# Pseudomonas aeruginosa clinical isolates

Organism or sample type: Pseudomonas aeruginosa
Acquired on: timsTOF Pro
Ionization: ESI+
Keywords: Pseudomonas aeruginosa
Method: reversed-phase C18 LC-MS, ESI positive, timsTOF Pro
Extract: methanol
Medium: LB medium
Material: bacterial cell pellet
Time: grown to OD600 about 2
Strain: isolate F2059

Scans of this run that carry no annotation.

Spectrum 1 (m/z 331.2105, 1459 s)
331.2122 999
315.1829 145
301.1679 92
299.1533 102
291.1218 107
285.1361 79
281.1945 89
277.2175 41
271.1230 51
264.0865 56
258.1267 82
209.1200 122
197.1358 51
183.1032 79
174.1269 61
159.0984 84
158.0943 112
155.1069 64
134.0965 102
117.0575 74
115.0566 61
89.0593 105

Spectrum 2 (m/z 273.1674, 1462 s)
273.1677 999
191.0059 76
177.0967 102
175.0607 74
172.0744 139
170.0621 57
131.9609 111
128.0634 87
123.0811 78
101.0616 46

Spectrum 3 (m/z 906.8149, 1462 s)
904.4711 56
711.3710 54
567.1462 50
566.9251 54
498.9062 181
430.9192 242
416.9764 45
362.9276 348
340.0371 66
294.9402 77
226.9522 785
197.0852 47
174.1282 96
162.0492 73
161.0170 106
158.9650 146
158.1100 45
156.9528 52
132.9866 47
115.0773 59
91.9804 80
90.9771 999

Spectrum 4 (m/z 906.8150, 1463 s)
904.8446 47
873.0909 49
723.4338 66
707.9730 57
566.8954 90
498.9012 112
483.4781 49
456.0980 61
431.9178 85
430.9138 328
428.9014 59
370.1985 59
362.9271 555
242.9307 47
226.9522 583
217.0446 61
200.1000 59
189.1219 56
174.1349 52
158.9646 243
156.9549 47
90.9760 999

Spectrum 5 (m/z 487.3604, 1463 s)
487.3612 999
485.3157 27
316.2978 31
282.9737 36
276.1733 41
262.1570 37
226.9564 51
217.0818 26
216.9196 30
210.1143 41
197.1292 52
194.1178 146
176.9888 32
165.1139 123
150.0895 40
122.9632 41
122.0556 37
120.0830 47
102.1299 36
90.9764 76
85.1015 68
81.0154 78

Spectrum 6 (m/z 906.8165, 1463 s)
671.5058 35
566.8933 35
498.9084 86
451.3083 48
431.0948 34
430.9143 242
428.9058 66
399.1819 38
384.1713 42
367.2187 34
362.9235 206
345.2845 65
294.9369 148
272.1283 47
226.9531 470
174.1307 52
162.0528 50
158.9640 67
156.9562 74
147.0621 36
119.0072 77
90.9767 999

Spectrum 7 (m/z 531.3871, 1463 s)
531.3880 999
529.4488 79
513.3847 48
430.3485 72
358.2589 60
336.2651 51
294.2208 63
292.2086 72
278.1923 44
258.9578 63
237.1065 55
226.9523 153
219.1025 48
207.0944 77
203.0800 56
192.0387 44
158.9646 83
137.1341 53
122.0938 69
107.1018 81
102.1278 44
90.9756 174

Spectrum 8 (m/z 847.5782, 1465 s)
847.5757 999
845.0939 45
844.5715 43
702.8521 46
669.6096 46
500.4291 40
498.8987 46
420.8831 42
401.9431 40
349.1363 63
255.1547 71
240.0129 43
237.0384 51
226.9519 122
218.1613 62
175.0338 42
147.0788 54
90.9772 121
89.9950 71
82.9470 59
80.9455 57
73.0460 60

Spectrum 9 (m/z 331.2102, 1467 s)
331.2104 999
300.1568 54
299.1528 70
288.6855 62
286.1481 52
275.1487 76
273.1457 52
272.1257 72
263.1281 39
242.0748 45
194.1181 45
159.0991 70
158.0987 167
157.0883 70
143.9256 33
102.1297 50

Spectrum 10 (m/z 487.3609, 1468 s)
487.3618 999
472.2914 52
457.4629 39
262.1564 43
245.1219 36
233.1197 41
226.9563 88
216.9237 51
199.1330 41
194.1151 296
166.1199 135
165.1156 111
158.9645 76
158.1531 71
158.0939 41
148.0363 40
147.0007 44
122.0574 47
90.9775 52
87.0543 52
81.0180 76
80.9476 72

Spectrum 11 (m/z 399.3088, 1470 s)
399.3079 999
356.9760 18
356.2232 27
345.2310 21
333.2027 31
314.1385 37
313.1978 46
272.2366 32
231.0966 27
211.0986 51
194.1153 33
190.0226 17
158.9659 33
156.9562 25
117.0572 41
111.0051 33
109.0258 42
94.0250 101
90.9775 39
81.0187 54

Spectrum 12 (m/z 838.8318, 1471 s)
837.0816 66
836.8123 32
836.5678 78
836.0587 41
499.9003 35
498.8978 40
448.8211 38
430.9142 210
417.1913 37
362.9278 230
304.9708 46
296.9448 35
232.1067 37
226.9511 692
211.1153 33
210.1253 30
175.0336 37
158.9646 214
139.0754 46
132.0809 44
90.9766 999
67.0182 49

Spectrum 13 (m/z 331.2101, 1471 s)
331.2099 999
301.1708 118
300.1648 90
284.2614 64
273.1374 100
194.1179 154
171.1019 86
159.0962 93
158.0963 140
157.0872 118
143.0721 240
134.0955 165
123.0793 115
115.0537 154
111.0808 79
73.0298 143

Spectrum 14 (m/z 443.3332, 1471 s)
443.3357 999
441.4280 46
441.2991 40
401.2979 25
363.1608 40
357.2538 23
355.1835 36
322.1929 79
301.1791 48
263.1747 39
256.0999 59
241.1946 42
239.0287 28
197.0829 80
195.1042 29
191.0734 54
172.9297 56
158.9661 29
158.0961 113
147.1044 28
102.0730 66
90.9773 54

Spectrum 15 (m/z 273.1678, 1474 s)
273.1670 999
254.1533 28
215.0835 38
200.1065 66
172.9893 28
172.0742 109
159.0691 57
131.9606 43
130.0665 54
119.0604 35
118.9709 46
105.0700 54
68.0127 54
64.9271 46

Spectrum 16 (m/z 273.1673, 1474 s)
273.1679 999
221.1198 47
191.0017 73
172.0757 151
160.0724 47
159.0749 68
159.0648 61
154.0591 66
148.0898 38

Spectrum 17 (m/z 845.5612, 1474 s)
845.5605 999
844.0602 51
488.3249 43
391.1871 38
301.1701 48
284.9086 47
221.1392 40
218.0526 44
201.1660 48
198.0856 38
182.0970 44
176.0678 38
175.0089 40
174.1299 59
174.1039 45
162.0505 72
158.0976 40
152.1144 51
132.9866 37
121.1040 38
90.9736 73
59.0507 46

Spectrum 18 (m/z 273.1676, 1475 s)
273.1676 999
174.9845 67
172.9859 49
172.0763 129
160.0705 109
160.0389 99
140.0508 94
131.0672 69
109.0048 79
104.9924 82
62.9821 126

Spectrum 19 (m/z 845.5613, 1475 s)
845.5594 999
843.9160 34
785.5851 37
651.9816 37
488.4147 35
312.0421 35
265.9585 48
255.0249 34
242.9244 61
241.1553 37
238.9710 35
230.0995 35
226.9542 85
212.1426 46
174.1301 74
171.1062 39
144.0985 54
130.1588 39
106.9531 69
99.1150 43
90.9747 47
59.0471 44

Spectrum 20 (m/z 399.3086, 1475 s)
399.3096 999
388.1908 50
331.1165 72
313.1643 29
243.1360 36
217.1065 60
210.1098 58
195.1042 79
194.1133 65
191.0059 41
184.1101 50
178.1078 27
176.9763 36
162.0496 67
136.0753 51
130.1572 63
108.0447 73
104.9954 72
101.0732 61
81.0196 70

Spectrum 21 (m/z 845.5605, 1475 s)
845.5609 999
843.5955 33
685.3142 43
501.9526 37
473.9892 48
443.0925 39
387.1865 37
369.1886 41
362.9270 29
323.6956 47
315.1894 33
311.0116 35
307.1230 32
306.1195 31
303.1537 29
236.1063 36
206.1931 35
174.1317 110
145.0610 34
133.1042 32
130.0665 33
129.9891 43

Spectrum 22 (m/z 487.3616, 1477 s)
487.3600 999
485.3985 87
458.3869 59
456.2168 60
445.3557 56
399.2731 60
226.9524 156
224.1457 63
216.9225 62
215.9994 60
214.0141 59
194.1165 158
166.1177 98
165.1130 195
158.9645 74
120.0800 54
119.0069 66
102.0679 54
94.0268 59
90.9783 149
81.0179 165
80.9473 212

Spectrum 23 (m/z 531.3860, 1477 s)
531.3864 999
529.4670 57
521.3240 63
446.3751 54
392.3299 55
388.2986 80
359.2091 59
262.1571 69
252.1747 67
250.1672 54
226.9582 88
224.1411 55
218.0970 59
208.1124 63
203.0811 67
158.9661 72
158.0958 59
143.0699 54
106.0680 59
101.0713 61
90.9762 185
62.9796 51

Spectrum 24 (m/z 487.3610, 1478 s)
487.3593 999
470.3758 39
449.8910 47
445.3198 46
369.1461 34
351.2513 40
346.2470 33
226.9543 39
216.9238 67
211.1356 33
209.0996 42
195.1196 38
194.1151 150
180.0795 41
166.1165 44
165.1138 104
156.9615 34
136.0748 41
94.0310 45
90.9777 70
81.0175 110
80.9478 61

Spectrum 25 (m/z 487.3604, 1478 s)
487.3607 999
485.4783 55
447.3590 57
358.3382 62
273.1140 53
226.9523 86
210.1111 123
205.1711 74
194.1139 94
176.0683 51
165.1111 154
159.1050 62
158.9685 118
147.0064 57
136.1063 77
122.0591 63
107.0681 75
94.0263 62
90.9766 200
81.0197 192
80.9480 168
46.0638 87

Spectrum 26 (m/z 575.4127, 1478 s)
575.4127 999
573.5210 105
573.3924 72
461.3893 54
420.3592 46
375.2875 57
362.2860 72
316.1887 48
313.2700 51
252.1749 44
237.1520 48
231.0779 41
214.1586 92
200.1406 44
199.1344 43
188.1441 41
183.1014 56
163.1467 51
161.8938 41
132.9865 41
129.9898 54
80.9471 61

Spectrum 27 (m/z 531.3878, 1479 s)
531.3857 999
529.5654 57
380.3288 71
311.2673 87
304.2047 103
293.2115 51
282.2228 44
280.2021 48
278.1956 84
275.1560 44
268.1151 54
239.1718 48
232.2020 57
208.1113 75
203.0798 113
174.1297 125
171.1048 52
158.0958 84
109.1024 77
102.1252 102
90.9772 97
69.0698 54

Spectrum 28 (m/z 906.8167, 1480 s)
514.2838 39
505.0953 35
498.8979 42
431.9162 70
430.9373 53
430.9159 180
371.2487 39
362.9244 302
340.2009 44
338.1778 47
294.9394 120
228.1573 36
227.9532 44
226.9528 299
192.0990 46
179.1405 83
162.0498 56
158.9640 345
158.9505 62
156.9540 103
135.0023 52
90.9774 999

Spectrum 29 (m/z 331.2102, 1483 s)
331.2117 999
302.1809 45
301.1706 49
300.1781 77
299.1555 67
286.1497 99
285.1443 45
273.1110 47
231.1025 63
209.1182 43
208.1119 122
194.1165 128
175.0335 79
174.0878 53
169.0851 75
158.0995 55
142.1342 73
141.1008 81
121.0984 75
111.0924 77
104.9913 75
103.0804 63

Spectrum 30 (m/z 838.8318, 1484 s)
837.2451 104
836.7943 67
836.5806 90
566.8937 114
430.9152 281
403.1723 71
362.9279 526
323.0107 65
322.2521 75
295.9408 61
294.9378 171
292.9300 112
286.2496 67
226.9516 907
223.0659 77
186.1352 73
162.0519 102
158.9627 112
156.9547 75
140.1120 67
103.0124 73
90.9764 999

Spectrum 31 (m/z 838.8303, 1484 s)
738.5478 41
566.8839 54
544.3781 39
508.4293 39
496.8919 53
454.4462 41
431.9175 47
430.9132 440
363.2321 43
362.9276 269
327.1907 39
294.9404 89
236.1443 51
226.9510 845
180.1112 49
175.0358 61
162.0513 83
158.9637 229
156.9562 116
95.0843 71
90.9773 999
81.0160 44

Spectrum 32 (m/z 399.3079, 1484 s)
399.3088 999
367.1826 38
355.2131 52
341.1960 38
292.2084 41
273.1352 39
243.0624 41
230.0973 45
211.1153 41
199.1368 39
194.1134 55
174.1251 36
165.1122 112
157.1379 35
156.9550 52
136.0713 36
123.0624 35
108.0432 66
90.9762 45
86.0953 52
81.0179 218
55.0533 45

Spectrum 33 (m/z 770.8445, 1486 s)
768.6369 36
768.5668 44
441.3032 35
430.9132 44
428.9045 26
366.3119 26
363.1878 40
362.9493 34
362.9276 124
306.2227 26
297.2042 25
294.9396 42
226.9524 999
224.1416 29
218.1124 45
179.0035 32
174.1295 26
165.9839 45
164.9857 62
158.9644 188
129.9879 29
90.9766 701

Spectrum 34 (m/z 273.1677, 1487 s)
273.1678 999
221.1126 80
174.1316 67
172.9871 94
159.0701 72
132.0630 110
130.0645 86
124.0899 102
120.0446 147

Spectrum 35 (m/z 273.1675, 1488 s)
273.1680 999
241.1390 81
217.0819 39
205.0455 58
172.9879 97
172.0756 136
159.0673 144
153.0317 68
146.0602 102
144.0479 105
131.9622 92
121.9661 47
120.9860 81
101.0702 120

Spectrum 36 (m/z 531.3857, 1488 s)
531.3876 999
529.4590 40
529.4319 42
529.4094 33
433.3591 46
432.3641 29
404.3302 32
401.3076 41
393.9117 38
334.2526 38
293.0929 35
276.1731 35
250.1579 39
236.1424 41
235.1406 37
226.9495 77
199.1342 35
184.1124 44
142.0794 35
118.0621 45
104.0681 39
90.9774 98

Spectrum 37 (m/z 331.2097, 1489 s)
331.2132 999
302.1701 46
301.1679 98
299.1524 138
287.0633 71
263.0484 71
243.1061 61
195.1187 50
195.0997 119
194.1903 52
194.1159 48
182.8565 40
162.0527 42
159.1022 36
158.0937 77
156.1088 38
145.0918 65
128.9496 50
126.1003 61
91.0569 84
86.0950 86

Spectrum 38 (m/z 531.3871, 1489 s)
531.3864 999
502.4425 50
488.2996 37
398.1219 38
391.3212 40
364.2968 52
329.0246 40
309.2412 45
290.1866 58
285.2077 58
281.1650 40
276.1713 62
238.1408 52
226.9538 65
177.0861 63
175.1309 43
174.1312 33
168.0794 60
161.1338 45
147.0748 43
101.0726 75
90.9781 155

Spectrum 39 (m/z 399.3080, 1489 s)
399.3093 999
308.1299 48
247.1362 67
227.0656 43
226.9537 64
205.0946 60
198.1255 59
165.1117 99
164.1040 98
150.0910 39
136.0695 26
129.9873 47
106.0649 87
94.0265 79
90.9777 51
82.0217 45
81.0185 309

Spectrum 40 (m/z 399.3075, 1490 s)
399.3072 999
261.0723 52
256.1294 86
226.9522 52
222.1235 52
217.1049 106
211.1104 80
204.1371 60
194.1201 57
182.1037 130
169.0846 67
165.1127 101
164.0824 75
134.0956 99
131.1086 52
123.0797 86
109.0507 83
108.0414 169
102.0790 135
90.9776 91
81.0707 99
81.0206 88

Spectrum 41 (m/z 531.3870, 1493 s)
531.3846 999
476.2677 43
459.3888 40
444.3730 48
420.2691 46
361.1598 53
273.1426 40
259.1271 63
258.9513 46
226.9538 107
222.1251 45
214.1593 58
194.1156 68
194.0962 43
192.0402 98
185.0701 87
158.9634 94
127.0349 50
107.0762 56
105.0684 55
101.0699 46
90.9766 144

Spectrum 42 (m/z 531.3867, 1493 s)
531.3868 999
436.3127 57
432.3654 57
369.1281 79
361.2725 57
349.2712 64
315.1815 59
289.1382 64
257.9455 66
236.1392 93
226.9509 97
222.1283 57
218.1005 70
213.1438 79
212.1431 62
203.0838 61
200.9528 66
191.0269 59
190.1213 59
185.0727 78
176.1473 62
90.9770 108

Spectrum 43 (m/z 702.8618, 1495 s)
700.6726 37
634.5222 21
436.2966 20
406.3463 26
392.3289 24
364.3028 20
362.9259 87
323.1530 21
294.9411 45
292.9298 31
272.1560 24
265.1768 24
227.9543 25
226.9513 999
218.0754 30
198.1306 35
174.1272 22
158.9647 133
133.0936 26
90.9767 410
73.0459 22

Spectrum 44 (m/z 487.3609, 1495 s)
487.3600 999
275.1636 44
271.1153 54
247.1328 54
239.0605 48
226.9528 71
224.9394 51
216.9232 87
210.1147 85
205.0922 48
195.1143 47
194.1158 163
165.1116 263
150.0904 75
107.9649 44
103.0140 50
101.0701 48
97.0677 47
90.9759 119
81.0176 159
80.9467 84
59.0591 55

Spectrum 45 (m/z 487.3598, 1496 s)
487.3629 999
485.3820 38
331.6658 46
270.9860 40
232.2039 46
226.9592 44
216.9222 105
210.1146 72
195.1172 49
194.1164 244
188.0903 56
166.1204 46
165.1113 85
161.0441 44
158.9609 36
156.9518 44
120.0798 58
106.9524 44
95.0326 39
90.9762 59
81.0173 246
80.9461 59

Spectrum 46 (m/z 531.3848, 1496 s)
531.3869 999
529.4555 86
397.1148 48
334.2508 44
329.1984 42
322.2573 55
305.1595 47
295.2200 44
240.1761 39
226.9526 127
224.1388 67
222.1274 38
217.1828 46
208.1089 43
196.1141 41
192.0402 56
137.0439 75
130.0717 72
101.0713 47
90.9766 137
73.0116 48
69.0686 58

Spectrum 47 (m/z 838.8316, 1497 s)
836.5958 40
808.4213 53
739.0624 46
556.9481 42
507.4158 52
498.9016 85
430.9151 314
414.2825 39
362.9267 403
361.2542 47
298.0289 39
294.9355 162
292.9320 47
226.9518 999
208.9907 39
197.0812 46
191.0334 47
163.0303 47
160.9661 52
158.9653 75
156.9553 40
90.9764 972

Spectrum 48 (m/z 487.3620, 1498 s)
487.3601 999
416.2589 46
402.3316 70
333.1536 69
319.1358 52
315.1846 40
248.1417 43
226.9539 78
217.0420 69
216.9232 112
216.1728 76
194.1141 253
182.1015 49
174.0916 51
165.1140 148
158.9631 48
149.0196 64
145.9597 55
121.0896 51
90.9768 203
81.0166 92
80.9468 97

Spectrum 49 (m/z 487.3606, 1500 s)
487.3621 999
443.1626 49
388.2988 46
336.2012 51
306.2182 59
290.1888 48
284.9936 62
283.0017 55
275.0496 51
194.1165 234
176.1435 48
166.1126 63
165.1109 58
164.1049 51
160.0727 55
149.1349 58
136.0784 48
118.0650 104
98.1065 56
95.0844 56
81.0198 67
67.0530 49

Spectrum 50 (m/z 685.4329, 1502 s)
685.4318 999
226.9542 7

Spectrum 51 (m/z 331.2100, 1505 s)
331.2098 999
302.1754 47
287.1571 92
286.1482 42
265.1819 82
263.1624 101
258.1310 136
235.0937 77
208.1140 72
205.0320 121
194.1174 92
174.1266 64
165.0919 52
159.1011 82
128.9530 67
109.1024 79
98.9855 59
91.0539 89
71.9823 109
58.0766 141

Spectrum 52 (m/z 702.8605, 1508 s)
700.6669 58
633.4554 42
378.2201 31
378.1368 36
362.9273 109
294.9412 39
244.1262 33
227.9506 30
226.9524 999
215.1234 41
174.1269 41
172.1082 33
162.0494 35
158.9655 48
156.9542 45
133.0885 35
131.0693 30
126.9733 37
101.0969 35
101.0701 58
90.9768 391
89.0595 29

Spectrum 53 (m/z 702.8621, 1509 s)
700.6743 127
700.5729 57
533.4950 67
517.3099 38
362.9283 109
336.2736 38
294.9362 97
293.9388 43
292.9293 50
265.1874 45
228.9528 41
227.9535 73
226.9519 999
224.9402 66
224.1441 41
184.1137 42
175.0941 43
158.9761 48
158.9628 133
156.9529 56
90.9766 984
81.0203 62

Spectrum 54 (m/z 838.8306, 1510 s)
836.5960 51
836.5704 61
796.5380 51
675.6031 49
655.6085 47
615.8785 62
498.9001 96
477.2333 57
430.9160 168
389.1876 54
363.9301 49
362.9266 536
349.1574 47
294.9385 81
255.1505 67
226.9508 832
205.0949 47
158.9630 153
156.9575 49
132.0993 52
128.9554 49
90.9771 999

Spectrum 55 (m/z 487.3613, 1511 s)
487.3592 999
415.3133 31
375.2136 37
270.1558 35
263.1645 40
219.1036 33
216.9231 61
204.1689 33
194.1161 113
193.1108 34
178.1619 33
166.1184 43
165.1137 69
162.1258 39
158.9645 173
157.0845 31
149.0158 28
144.0963 35
103.0173 36
94.0249 46
90.9779 127
81.0196 72

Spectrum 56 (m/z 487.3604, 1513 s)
487.3600 999
331.2107 57
310.1707 50
250.0659 64
236.1442 68
235.1366 54
214.1113 64
210.1254 73
210.1109 87
194.1173 69
189.1046 50
176.0685 78
173.0147 69
165.1139 75
145.9601 50
119.0887 68
94.0275 111
90.9759 76
81.0188 62
80.9513 61
78.0332 57
77.0053 69

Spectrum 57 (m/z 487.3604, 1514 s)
487.3620 999
485.4848 61
415.3200 52
400.3021 58
346.1702 44
303.2847 46
285.0355 51
246.1333 42
236.1376 46
226.9489 66
197.1205 46
194.1147 208
182.0976 56
174.0903 52
171.1028 55
166.1164 49
165.1126 263
135.1174 49
94.0266 51
81.0180 131
80.9473 75
59.0590 41

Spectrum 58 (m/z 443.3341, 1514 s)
443.3343 999
396.1971 28
324.2264 59
319.0978 43
316.1668 62
315.1590 51
272.1439 33
238.9633 23
226.1543 32
215.0858 37
204.0830 52
202.9993 26
172.0404 55
162.0361 32
152.0617 58
134.0972 35
131.0723 39
124.0809 52
104.9926 51
86.0947 46
71.0690 48
70.0659 32

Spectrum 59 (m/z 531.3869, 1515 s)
531.3866 999
529.4440 62
430.3371 35
400.3655 33
352.2062 38
279.1009 30
274.1068 32
272.1565 31
236.1273 31
217.9226 37
210.0869 33
205.0974 40
203.0797 30
200.1405 38
194.1152 31
192.0074 46
174.1261 56
162.1217 49
158.9701 47
101.0728 53
90.9764 119
83.0858 41

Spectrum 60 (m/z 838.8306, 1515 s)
837.0649 61
836.7764 89
836.5920 61
836.5652 76
836.2123 80
704.3629 56
432.9319 76
432.9144 58
431.9142 56
430.9152 242
387.1869 65
362.9272 489
306.2397 58
297.2021 54
255.9420 65
227.9513 158
226.9522 975
187.1357 91
174.1299 117
173.1027 76
158.9640 318
90.9773 999

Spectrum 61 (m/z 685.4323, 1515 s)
685.4327 999
683.6233 115
683.5291 115
683.4402 91
683.3914 121
665.4807 118
649.4430 100
617.3873 91
611.9898 91
483.2781 88
387.1956 109
320.2400 106
313.2698 100
254.0996 118
188.1148 103
177.1507 97
174.1284 88
157.1008 139
134.0156 133
104.9932 115
80.9476 150
73.0449 121

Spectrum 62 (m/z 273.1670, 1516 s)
273.1671 999
259.1351 30
216.1452 61
188.1062 38
184.2036 64
172.9876 41
172.0731 36
159.0685 46
158.0611 46
144.0802 71
131.9601 66
130.0618 31
112.0478 66
85.0397 42

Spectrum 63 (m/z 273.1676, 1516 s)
273.1684 999
199.1387 57
190.9970 38
184.1101 88
175.0925 94
173.0781 71
171.1022 59
159.0684 115
131.9635 54
120.0422 75
117.0593 54
95.0461 42
62.9276 92
